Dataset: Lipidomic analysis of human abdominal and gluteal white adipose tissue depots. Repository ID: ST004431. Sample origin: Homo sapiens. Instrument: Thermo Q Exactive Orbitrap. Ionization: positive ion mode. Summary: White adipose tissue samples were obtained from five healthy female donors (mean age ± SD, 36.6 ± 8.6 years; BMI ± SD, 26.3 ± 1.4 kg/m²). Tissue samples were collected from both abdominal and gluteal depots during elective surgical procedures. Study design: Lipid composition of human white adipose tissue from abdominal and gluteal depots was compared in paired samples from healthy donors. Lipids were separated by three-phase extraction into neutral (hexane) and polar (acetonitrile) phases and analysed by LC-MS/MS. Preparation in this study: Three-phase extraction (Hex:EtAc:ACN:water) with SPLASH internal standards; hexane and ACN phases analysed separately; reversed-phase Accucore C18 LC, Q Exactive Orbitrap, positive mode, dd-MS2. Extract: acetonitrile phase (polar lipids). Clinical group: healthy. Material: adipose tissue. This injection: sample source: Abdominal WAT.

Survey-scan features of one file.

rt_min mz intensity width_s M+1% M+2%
14.05 363.3113 6.5e4 54 - -
14.09 920.7136 2.1e5 11 - -
14.09 272.9451 1.2e5 531 - -
14.09 726.6256 1.1e5 94 - -
14.09 709.8268 7.0e4 35 - -
14.09 374.0639 6.2e4 199 - -
14.14 464.8958 6.2e4 68 - -
14.14 548.8303 5.9e4 27 - -
14.18 816.6491 3.2e5 32 50 -
14.18 792.6730 9.1e4 16 - -
14.18 427.8476 6.0e4 22 - -
14.23 766.6566 1.4e5 30 52 -
14.23 593.9455 6.1e4 27 - -
14.32 827.7021 5.1e5 35 57 -
14.37 946.7266 2.4e5 14 - -
14.37 701.4111 1.8e5 19 40 -
14.37 774.6046 1.5e5 22 67 -
14.37 740.6414 1.4e5 24 - -
14.37 791.6375 1.2e5 24 - -
14.37 681.4212 1.1e5 13 - -
14.37 457.2745 7.0e4 286 - -
14.37 670.5642 6.9e4 56 - -
14.37 372.0669 6.6e4 244 - -
14.37 550.4184 6.0e4 54 - -
14.37 537.3577 6.0e4 19 - -
14.37 372.1670 5.3e4 51 - -
14.41 945.6273 2.3e5 19 51 -
14.41 867.6099 1.5e5 19 44 -
14.41 894.6311 1.5e5 19 - -
14.41 680.5832 1.3e5 16 - -
14.41 1013.6146 1.3e5 19 - -
14.41 825.6254 9.1e4 11 - -
14.41 839.6813 7.4e4 13 - -
14.41 935.6002 7.3e4 11 - -
14.41 615.9589 6.7e4 41 - -
14.41 257.1001 6.2e4 40 - -
14.41 409.2727 5.3e4 67 - -
14.45 620.5995 4.7e5 11 - -
14.45 642.5823 3.7e5 11 - -
14.45 365.1063 3.1e5 791 - -
14.45 261.0931 8.4e4 197 - -
14.45 1081.6049 7.4e4 13 - -
14.45 817.7047 6.4e4 16 - -
14.45 476.3087 6.2e4 22 - -
14.45 475.3111 5.9e4 43 - -
14.45 497.4256 5.7e4 210 - -
14.45 340.3944 5.3e4 48 - -
14.59 787.5412 1.6e5 11 - -
14.59 605.5137 6.0e4 11 - -
14.59 363.2532 5.0e4 43 - -
14.63 784.6683 4.3e5 13 - -
14.63 806.6500 3.1e5 11 46 -
14.63 494.8312 7.4e4 253 - -
14.68 878.7032 9.6e4 21 - -
14.68 960.7386 9.6e4 11 - -
14.68 360.1512 6.0e4 137 - -
14.68 306.2433 5.9e4 18 - -
14.72 964.7396 1.5e5 11 - -
14.72 375.3228 5.8e4 29 - -
14.76 426.8428 8.4e4 422 - -
14.76 295.2125 5.1e4 19 - -
14.76 285.2987 5.1e4 29 - -
14.81 306.8526 4.9e4 11 - -
14.85 1136.8067 2.4e5 13 75 -
14.85 1072.3307 1.4e5 11 - -
14.85 1158.7882 1.1e5 11 - -
14.85 572.8491 7.2e4 223 - -
14.85 356.3895 5.8e4 59 - -
14.90 385.8740 6.5e4 121 - -
14.90 593.9453 6.2e4 29 - -
14.90 301.9010 5.9e4 51 - -
14.90 294.2412 5.0e4 27 - -
14.90 562.8196 4.7e4 13 - -
14.94 483.9825 7.9e4 261 - -
14.99 758.6078 1.6e5 22 49 -
14.99 823.7584 5.0e4 56 - -
15.03 854.7022 6.5e4 13 - -
15.08 638.6575 4.6e5 13 44 -
15.08 661.5398 1.4e5 54 41 -
15.08 631.5554 1.1e5 11 - -
15.08 640.5890 9.4e4 11 - -
15.08 833.7121 7.8e4 11 - -
15.08 293.1737 5.7e4 35 - -
15.08 521.6589 5.3e4 24 - -
15.08 615.9591 5.0e4 40 - -
15.08 541.4520 4.8e4 51 - -
15.12 891.6562 1.2e5 22 - -
15.12 371.1020 7.0e4 377 - -
15.12 287.2225 5.4e4 38 - -
15.17 363.2532 5.2e4 27 - -
15.21 665.5523 2.2e5 13 - -
15.21 253.1805 1.1e5 57 - -
15.26 619.5291 2.3e5 13 - -
15.26 798.6840 9.5e4 11 - -
15.26 300.2176 6.2e4 13 - -
15.26 415.1068 4.7e4 19 - -
15.30 974.7534 1.5e5 11 - -
15.30 290.8672 9.8e4 451 - -
15.30 593.9458 6.5e4 27 - -
15.35 648.6309 1.6e5 11 - -
15.35 483.6481 8.8e4 280 - -
15.35 841.7221 5.3e4 24 - -
15.39 713.5713 1.1e5 27 - -
15.39 531.4096 6.7e4 233 - -
15.39 878.8178 5.1e4 38 - -
15.44 708.6155 1.3e5 27 - -
15.44 532.8832 5.0e4 32 - -
15.48 893.8011 6.0e4 70 - -
15.48 269.1756 5.0e4 16 - -
15.53 682.6007 2.3e5 38 47 -
15.53 537.5732 1.9e5 14 - -
15.53 687.5552 1.3e5 16 - -
15.57 505.3913 6.3e4 35 - -
15.57 300.2178 5.7e4 81 - -
15.57 613.5614 5.7e4 48 - -
15.62 773.5481 6.7e4 172 - -
15.62 372.1671 5.5e4 33 - -
15.67 509.5061 1.1e5 11 - -
15.71 787.5402 3.2e5 14 - -
15.71 782.5853 3.2e5 14 - -
15.71 656.5840 2.3e5 76 47 -
15.71 773.6257 8.7e4 33 - -
15.71 396.9077 5.6e4 41 - -
15.76 692.6573 9.0e4 11 - -
15.76 375.3227 5.4e4 51 - -
15.76 637.9719 5.4e4 19 - -
15.80 648.6310 3.2e5 13 45 -
15.80 670.6139 2.5e5 11 - -
15.80 622.6150 2.0e5 14 - -
15.80 644.5972 1.8e5 14 - -
15.80 905.6707 1.8e5 24 47 -
15.80 306.2433 6.4e4 281 - -
15.80 294.2412 4.9e4 54 - -
15.84 973.6587 7.4e4 22 - -
15.89 812.7014 1.7e5 11 - -
15.89 834.6817 1.3e5 11 - -
15.89 373.2959 5.2e4 102 - -
15.89 296.2310 4.9e4 27 - -
15.94 670.5642 5.0e4 51 - -
15.98 724.9684 6.1e4 145 - -
15.98 696.6144 5.2e4 27 - -
15.98 255.1962 4.8e4 78 - -
16.02 328.2573 5.0e4 37 - -
16.07 493.1233 1.1e5 897 - -
16.07 479.1078 5.7e4 43 - -
16.11 475.3111 5.3e4 62 - -
16.16 829.7182 2.7e5 46 53 -
16.16 298.2463 5.8e4 311 - -
16.16 325.2380 4.8e4 24 - -
16.20 426.2192 4.9e4 32 - -
16.20 908.7934 4.6e4 21 - -
16.20 281.2118 4.6e4 32 - -
16.29 877.8067 6.2e4 113 - -
16.29 453.3992 5.8e4 207 - -
16.29 415.1068 5.3e4 107 - -
16.34 689.5709 9.8e4 38 - -
16.34 295.2127 5.2e4 41 - -
16.34 429.8446 4.9e4 29 - -
16.34 319.2254 4.9e4 16 - -
16.34 454.8666 4.7e4 24 - -
16.38 522.3860 5.9e4 142 - -
16.38 362.2911 5.1e4 38 - -
16.42 741.6029 1.4e5 24 39 -
16.42 737.6502 8.4e4 22 - -
16.42 505.3914 5.7e4 38 - -
16.42 287.2224 5.3e4 59 - -
16.42 341.2695 4.5e4 21 - -
16.52 684.6152 1.7e5 46 44 -
16.52 446.3487 5.1e4 65 - -
16.56 710.6311 2.0e5 38 51 -
16.56 736.6468 1.5e5 27 - -
16.56 888.7681 5.8e4 19 - -
16.56 479.1079 4.5e4 22 - -
16.56 274.2747 4.4e4 16 - -
16.61 715.5868 1.4e5 32 - -
16.61 251.1646 6.0e4 30 - -
16.61 269.1755 5.4e4 73 - -
16.61 286.9591 4.8e4 16 - -
16.65 647.5603 1.7e5 11 - -
16.65 282.2799 4.8e4 27 - -
16.65 504.3212 4.8e4 30 - -
16.65 325.2014 4.5e4 14 - -
16.65 325.2381 4.5e4 16 - -
16.70 532.8832 5.1e4 78 - -
16.70 576.5372 4.6e4 22 - -
16.74 767.6185 6.8e4 30 - -
16.74 356.2893 5.0e4 40 - -
16.74 402.3588 4.7e4 43 - -
16.79 360.1512 5.0e4 24 - -
16.79 409.2727 4.8e4 51 - -
16.83 578.3753 5.7e4 91 - -
16.83 270.3163 5.7e4 73 - -
16.83 460.9256 4.8e4 51 - -
16.83 356.3896 4.6e4 40 - -
16.92 565.6040 2.2e5 14 - -
16.92 396.9078 5.9e4 13 - -
16.92 307.1907 5.6e4 94 - -
16.92 296.2310 4.8e4 35 - -
16.92 263.1650 4.6e4 22 - -
16.92 363.2290 4.1e4 22 - -
